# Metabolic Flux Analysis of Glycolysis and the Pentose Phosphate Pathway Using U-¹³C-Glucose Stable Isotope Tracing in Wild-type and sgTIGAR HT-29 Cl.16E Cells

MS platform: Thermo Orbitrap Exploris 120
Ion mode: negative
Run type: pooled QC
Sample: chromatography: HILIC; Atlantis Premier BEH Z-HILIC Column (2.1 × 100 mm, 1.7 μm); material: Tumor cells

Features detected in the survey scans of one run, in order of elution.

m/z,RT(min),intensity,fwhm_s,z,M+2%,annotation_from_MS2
911.345,0.36,1.6e6,2,1,71,
791.486,0.36,1.6e6,3,1,-,PG 38:7; C44H73O10P [M-H]-
905.347,0.36,1.6e6,2,-,-,
907.345,0.36,1.3e6,2,1,-,
891.367,0.36,1.0e6,2,1,-,
490.049,0.36,9.7e5,3,1,-,
658.515,0.36,8.0e5,2,-,-,
793.498,0.36,6.6e5,3,1,-,
561.286,0.36,5.7e5,2,-,-,
425.056,0.36,5.6e5,3,-,-,
759.522,0.36,3.8e5,4,-,-,
475.263,0.36,3.2e5,3,-,-,
485.077,0.36,9.5e7,3,1,66,
709.327,0.36,1.3e7,2,1,79,
489.071,0.36,1.1e7,3,1,5,
461.033,0.36,6.8e6,2,1,99,
745.503,0.36,2.5e6,4,-,-,PG 34:2; C40H75O10P [M-H]-
465.027,0.36,2.3e6,2,1,-,
468.062,0.36,1.9e6,3,1,72,
471.062,0.36,1.1e6,3,1,57,
717.471,0.36,1.1e6,3,-,-,
488.053,0.36,1.1e6,3,-,-,
765.262,0.36,1.0e6,2,1,74,
481.297,0.36,5.9e5,2,-,-,
656.500,0.36,5.4e5,2,-,-,
427.053,0.36,4.9e5,2,-,-,
695.311,0.36,4.3e5,2,-,-,
707.312,0.37,1.1e7,2,1,-,
751.247,0.37,1.4e6,2,1,71,
737.233,0.37,1.2e6,2,1,77,
852.611,0.37,8.9e5,4,2,-,
561.486,0.37,7.4e5,2,-,-,
878.625,0.37,3.9e5,4,-,-,
397.226,0.37,3.4e5,2,-,-,
876.612,0.37,3.4e5,3,1,-,
894.619,0.37,3.3e5,3,-,-,
395.245,0.37,3.0e5,4,-,-,
854.625,0.37,2.9e5,3,2,-,
681.297,0.38,2.0e7,2,1,72,
864.574,0.38,1.6e6,5,1,-,
